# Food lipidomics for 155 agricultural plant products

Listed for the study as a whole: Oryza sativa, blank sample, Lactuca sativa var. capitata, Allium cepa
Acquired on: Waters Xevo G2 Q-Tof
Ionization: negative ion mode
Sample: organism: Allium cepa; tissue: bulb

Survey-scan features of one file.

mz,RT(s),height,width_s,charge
691.4400,626,4.6e2,3,1
136.0499,626,2.7e2,2,-
150.0636,626,2.0e2,3,-
320.7182,627,4.5e2,7,-
324.7138,627,2.6e2,4,-
127.0477,627,2.6e2,1,-
693.4602,627,6.1e2,3,-
286.7565,627,2.5e2,2,-
261.8979,628,2.6e2,4,-
142.8763,628,4.4e2,1,-
697.4798,629,4.8e2,1,-
318.7180,629,4.5e2,1,-
130.0442,629,5.9e2,1,-
698.4925,629,5.9e2,2,-
221.8402,629,3.5e2,4,-
159.9785,629,2.5e2,2,-
187.9442,629,2.4e2,5,-
695.4707,629,3.6e2,5,-
157.9318,630,3.7e2,3,-
693.4473,630,3.7e2,3,-
139.0087,630,3.1e2,3,-
142.8823,630,2.6e2,2,-
672.4739,630,4.5e2,3,-
195.8101,630,3.5e2,3,-
123.0567,630,3.4e2,2,-
144.8801,630,3.6e2,4,-
160.8912,630,2.9e2,1,-
696.4622,630,1.8e2,2,-
134.0337,630,2.7e2,4,-
219.8439,631,4.0e2,3,-
124.0506,631,3.4e2,4,-
670.4469,631,3.5e2,3,-
756.4458,631,2.0e2,3,-
430.6284,631,1.8e2,2,-
106.0413,632,3.0e2,1,-
672.4652,632,3.8e2,2,1
219.8499,632,3.3e2,3,-
101.9290,632,2.7e2,2,-
201.9588,632,2.7e2,1,-
130.0428,632,2.0e2,3,-
134.8945,632,3.5e2,1,-
123.0563,633,2.7e2,2,-
324.7175,633,3.0e2,2,-
197.8081,633,4.2e2,11,-
377.2720,633,2.8e2,1,-
693.4454,634,5.8e2,2,-
485.2816,634,2.2e2,3,-
134.0361,634,2.4e2,3,-
195.8142,634,3.5e2,3,-
124.0525,634,2.3e2,3,-
136.0520,635,3.0e2,2,-
255.8164,635,1.8e2,2,-
322.7120,635,4.0e2,5,-
146.9644,635,2.3e2,2,-
754.4183,636,3.5e2,2,-
694.4727,636,1.9e2,2,-
320.7149,636,4.8e2,2,-
185.8697,636,2.5e2,1,-
139.0068,636,1.9e2,3,-
695.4642,637,4.7e2,2,-
144.8791,637,4.5e2,4,-
255.8253,637,2.0e2,2,-
101.9339,637,1.9e2,3,-
219.8475,637,4.9e2,2,-
670.4539,637,4.6e2,7,-
199.8028,638,2.8e2,4,-
159.9792,638,3.4e2,2,-
322.7176,638,4.6e2,3,-
324.7075,638,2.9e2,2,-
106.0388,638,2.6e2,4,-
322.7113,639,3.3e2,3,-
182.8437,639,2.3e2,3,-
695.4681,639,3.8e2,4,-
148.0480,639,1.8e2,5,-
485.2851,640,2.5e2,2,-
182.8355,640,3.7e2,1,-
672.4691,640,2.5e2,5,-
286.7553,640,2.0e2,2,-
673.4729,640,2.0e2,6,-
691.4276,641,4.3e2,2,-
670.4651,641,5.1e2,4,-
120.0548,641,2.6e2,1,-
134.0353,642,4.3e2,1,-
257.8183,642,1.9e2,1,-
137.0331,642,2.6e2,2,-
691.4382,643,4.7e2,3,1
199.8090,643,3.6e2,2,-
261.8935,643,2.0e2,1,-
695.4848,643,3.2e2,3,-
231.9298,643,2.3e2,1,-
670.4367,643,4.3e2,1,-
124.0518,643,3.9e2,2,-
123.0555,644,3.2e2,2,-
201.9572,644,3.2e2,2,-
322.7159,644,4.5e2,5,-
134.0349,644,1.8e2,2,-
182.8401,644,1.8e2,2,-
106.0414,644,4.7e2,1,-
257.8228,644,2.2e2,3,-
142.8844,645,4.2e2,5,-
199.8020,645,2.3e2,5,-
767.4146,645,3.2e2,2,-
107.0245,645,2.2e2,1,-
127.0528,645,1.9e2,2,-
672.4775,645,2.8e2,2,-
670.4498,645,2.7e2,2,-
754.4407,645,1.9e2,3,-
318.7166,645,2.0e2,3,-
691.4314,646,6.3e2,4,-
694.4633,646,3.6e2,2,-
195.8106,646,4.8e2,6,-
146.9635,646,3.4e2,3,-
324.7172,647,2.7e2,3,-
286.7537,648,2.5e2,2,-
122.0358,648,1.8e2,1,-
221.8460,648,3.5e2,2,-
144.8810,648,5.4e2,4,-
322.7099,649,5.8e2,2,-
142.8832,649,4.3e2,2,-
106.0426,649,2.4e2,1,-
139.0059,649,4.4e2,2,-
197.8054,649,2.8e2,4,-
106.0470,649,1.8e2,2,-
187.9426,649,4.7e2,2,-
137.0079,649,3.4e2,1,-
695.4709,649,3.1e2,4,-
101.9306,650,2.4e2,1,-
693.4495,650,3.3e2,4,-
320.7196,650,3.5e2,4,-
672.4888,650,2.0e2,2,-
322.7185,651,2.7e2,1,-
201.9545,651,2.0e2,2,-
255.8256,651,1.8e2,2,-
320.7129,651,6.4e2,3,-
144.8780,652,3.1e2,1,-
692.4329,652,4.2e2,2,-
672.4735,652,3.3e2,4,-
142.8856,652,2.7e2,1,-
130.0404,652,2.0e2,2,-
146.9650,652,3.4e2,2,-
195.8120,652,3.1e2,5,-
136.0500,652,2.8e2,1,-
150.0657,652,1.8e2,2,-
696.4790,653,2.1e2,5,-
120.0591,653,4.9e2,2,-
670.4461,653,3.5e2,3,-
148.0509,653,2.6e2,2,-
698.4889,653,2.0e2,2,-
197.8104,653,4.4e2,2,-
219.8466,653,2.8e2,3,-
139.0048,653,2.0e2,2,-
485.2907,654,2.5e2,2,-
324.7139,654,2.7e2,4,-
130.0408,654,2.1e2,1,-
142.8816,654,2.3e2,4,-
322.7161,655,5.0e2,2,-
671.4619,655,4.9e2,2,-
159.9757,656,3.3e2,2,-
691.4393,656,5.6e2,5,-
695.4647,656,3.5e2,2,-
261.8907,656,2.4e2,2,-
187.9470,656,2.3e2,2,-
137.0321,656,1.8e2,2,-
146.9651,656,2.8e2,2,-
106.0403,656,2.9e2,3,-
139.0103,656,2.6e2,1,-
692.4348,657,2.0e2,2,-
672.4722,657,2.1e2,3,-
197.8081,657,3.4e2,8,-
112.9961,657,3.0e2,1,-
221.8385,657,2.4e2,2,-
696.4710,657,1.8e2,1,-
195.8109,657,2.9e2,4,-
320.7166,658,3.2e2,3,-
157.9296,658,2.4e2,2,-
136.0482,658,1.8e2,2,-
123.0554,658,2.8e2,2,-
144.8819,658,4.0e2,4,-
320.7236,659,3.2e2,2,-
322.7174,659,5.7e2,2,-
255.8207,659,2.6e2,1,-
101.9327,659,2.5e2,1,-
324.7132,659,2.3e2,1,-
139.0091,659,2.1e2,2,-
696.4490,659,3.1e2,1,-
106.0373,659,2.8e2,2,-
219.8474,660,4.0e2,4,-
691.4291,660,4.8e2,1,-
182.8376,660,3.0e2,3,-
106.0404,660,3.6e2,1,-
146.9722,660,1.9e2,2,-
187.9438,661,4.0e2,1,-
695.4584,661,3.0e2,2,-
693.4476,661,3.1e2,2,-
692.4419,661,2.8e2,2,-
322.7148,662,5.2e2,1,-
137.0360,662,2.1e2,2,-
670.4522,662,4.5e2,2,-
697.4822,662,3.7e2,3,-
123.0595,662,2.3e2,2,-
195.8114,663,4.1e2,4,-
322.7208,663,2.6e2,1,-
695.4662,664,4.1e2,2,-
187.9426,664,5.7e2,1,-
136.0499,664,1.9e2,3,-
320.7177,664,5.9e2,12,-
694.4592,665,2.2e2,3,-
697.4696,665,6.0e2,2,-
671.4719,665,5.6e2,3,-
691.4348,665,4.9e2,4,-
199.7994,665,4.1e2,3,-
142.8823,665,4.1e2,5,-
263.8872,665,2.7e2,1,-
322.7153,665,6.6e2,2,-
146.9636,665,2.7e2,2,-
695.4550,665,5.1e2,3,-
767.4079,665,1.8e2,3,-
159.9772,666,2.1e2,2,-
671.4601,666,5.8e2,3,1
106.0423,666,2.9e2,3,-
101.9360,666,1.9e2,6,-
127.0522,666,1.8e2,2,-
199.8040,667,2.7e2,3,-
221.8450,667,4.6e2,3,-
139.0080,668,2.8e2,2,-
221.8396,668,2.4e2,3,-
320.7118,668,4.6e2,3,-
322.9609,668,2.5e2,3,-
195.8107,668,6.5e2,2,-
120.0598,668,2.7e2,2,-
219.8448,668,2.9e2,2,-
197.8082,669,5.3e2,2,-
134.0352,669,2.6e2,2,-
754.4266,669,2.0e2,2,-
137.0103,669,3.0e2,2,-
695.4748,669,5.9e2,2,1
142.8870,669,4.1e2,2,-
692.4426,669,2.6e2,2,-
127.0535,669,1.8e2,1,-
219.8533,669,2.8e2,1,-
199.8013,670,1.9e2,2,-
693.4476,670,5.7e2,1,1
157.9295,670,2.3e2,3,-
120.0540,670,2.1e2,2,-
124.0492,670,4.1e2,2,-
322.7161,670,3.3e2,3,-
182.8377,671,1.8e2,3,-
697.4896,671,4.3e2,1,-
112.9995,671,3.5e2,2,-
101.9337,671,2.9e2,1,-
670.4615,672,3.9e2,4,-
187.9406,672,3.7e2,2,-
134.0307,672,1.9e2,2,-
159.9771,673,2.2e2,3,-
694.4581,673,3.4e2,2,-
142.8811,673,2.7e2,5,-
142.8844,673,3.9e2,2,-
691.4409,673,3.8e2,3,-
754.4340,673,1.9e2,2,-
144.8814,673,5.4e2,4,-
432.6291,673,3.9e2,2,-
318.7265,674,2.4e2,2,-
693.4556,674,2.9e2,3,-
322.7124,674,3.1e2,2,-
146.9674,674,3.5e2,1,-
106.0402,674,2.6e2,2,-
199.8081,674,1.8e2,1,-
197.8109,675,3.4e2,3,-
318.7192,675,2.4e2,2,-
692.4397,675,2.4e2,1,-
695.4645,675,4.8e2,2,1
195.8099,676,2.8e2,2,-
231.9338,676,2.6e2,2,-
767.4231,676,2.1e2,2,-
127.0487,676,1.9e2,1,-
324.7124,676,2.3e2,2,-
485.2938,676,1.9e2,1,-
286.7507,677,2.5e2,2,-
123.0560,677,2.0e2,3,-
691.4266,677,4.7e2,2,-
162.8412,677,3.1e2,3,-
197.8076,677,5.0e2,2,-
181.9357,677,6.4e2,1,-
144.8832,677,5.0e2,1,-
142.8806,678,3.9e2,2,-
219.8480,678,5.2e2,1,-
127.0512,678,4.7e2,2,-
257.8209,679,2.0e2,5,-
195.8122,679,3.8e2,3,-
695.4556,679,6.3e2,2,-
136.0508,680,2.4e2,2,-
187.9449,680,2.3e2,2,-
320.7135,680,5.6e2,5,-
673.4828,680,1.9e2,2,-
106.0393,681,3.7e2,2,-
221.8440,681,2.2e2,2,-
288.7517,681,2.1e2,3,-
261.8920,682,2.0e2,1,-
124.0519,682,2.0e2,4,-
121.0302,682,1.9e2,3,-
324.9621,682,1.8e2,2,-
142.8806,683,5.6e2,3,-
692.4409,683,2.8e2,1,-
693.4507,683,5.5e2,2,-
695.4645,683,3.6e2,4,-
110.0384,684,2.3e2,2,-
672.4646,684,3.9e2,1,-
134.0372,684,1.9e2,4,-
324.7129,684,1.9e2,2,-
671.4702,685,6.2e2,2,-
144.8773,685,4.1e2,1,-
123.0540,685,2.0e2,2,-
139.0072,685,2.7e2,2,-
148.0502,686,1.9e2,1,-
485.2781,686,2.9e2,1,-
106.0403,687,2.2e2,5,-
322.7130,688,6.0e2,6,-
691.4467,688,4.4e2,3,-
124.0542,688,2.9e2,3,-
187.9408,688,3.1e2,2,-
696.4715,688,2.5e2,2,-
138.0213,688,2.0e2,3,-
146.9656,689,2.7e2,3,-
697.4858,689,3.4e2,3,-
146.8781,689,2.4e2,4,-
134.0365,689,2.6e2,3,-
671.4595,689,5.5e2,5,-
695.4794,690,4.9e2,4,-
123.0576,690,2.1e2,3,-
142.8801,691,4.0e2,4,-
144.8842,691,3.8e2,2,-
134.8929,691,2.1e2,2,-
697.4779,692,4.4e2,1,-
672.4598,692,3.5e2,1,-
125.0356,692,2.6e2,1,-
169.8771,692,4.0e2,2,-
101.9318,692,1.9e2,1,-
195.8114,693,4.6e2,2,-
130.0405,693,1.8e2,2,-
201.9573,694,2.8e2,2,-
124.0545,694,2.6e2,3,-
162.8391,694,2.4e2,1,-
693.4457,695,5.0e2,3,-
670.4505,695,5.1e2,3,-
148.0523,695,2.3e2,2,-
672.4740,695,3.1e2,3,-
694.4665,696,6.3e2,1,-
142.8826,696,3.3e2,2,-
134.0359,696,3.0e2,1,-
195.8117,696,3.3e2,2,-
123.0563,696,2.6e2,3,-
695.4761,697,3.8e2,2,-
697.4893,697,3.4e2,1,-
127.0528,698,2.8e2,2,-
324.7143,698,2.7e2,3,-
121.0400,698,4.2e2,2,-
124.0509,698,1.9e2,1,-
691.4285,698,6.2e2,2,-
696.4764,698,1.8e2,3,-
195.8171,699,3.2e2,2,-
142.8845,699,2.6e2,2,-
231.9300,699,1.9e2,3,-
124.0535,699,2.5e2,1,-
130.0404,699,3.0e2,1,-
694.4542,699,2.3e2,4,-
181.9338,699,2.0e2,2,-
320.7147,700,5.2e2,2,-
671.4676,700,5.1e2,5,-
673.4773,700,3.0e2,2,-
191.8586,700,2.4e2,2,-
322.7172,700,5.8e2,11,-
324.7048,700,1.8e2,2,-
134.0370,700,3.2e2,2,-
691.4406,700,5.3e2,1,-
106.0409,700,4.0e2,1,-
182.8375,700,3.1e2,2,-
138.0178,700,2.2e2,2,-
153.8720,701,2.2e2,2,-
188.9456,701,1.9e2,2,-
670.4626,701,4.7e2,3,-
134.0308,701,3.1e2,2,-
146.9648,701,3.1e2,2,-
148.0523,701,2.2e2,2,-
245.9479,702,1.9e2,1,-
693.4452,702,4.6e2,2,-
199.8036,702,2.6e2,4,-
324.7175,703,2.6e2,4,-
697.4798,703,3.4e2,4,-
142.8814,703,3.0e2,3,-
693.4547,703,4.3e2,2,-
124.0503,703,2.7e2,1,-
134.0347,703,3.6e2,2,-
146.9650,703,3.2e2,1,-
158.9728,705,4.6e2,2,-
695.4652,705,4.3e2,1,-
694.4532,705,4.2e2,2,-
123.0569,705,2.6e2,3,-
124.0540,705,2.6e2,3,-
318.7151,705,1.8e2,1,-
159.9780,705,2.2e2,4,-
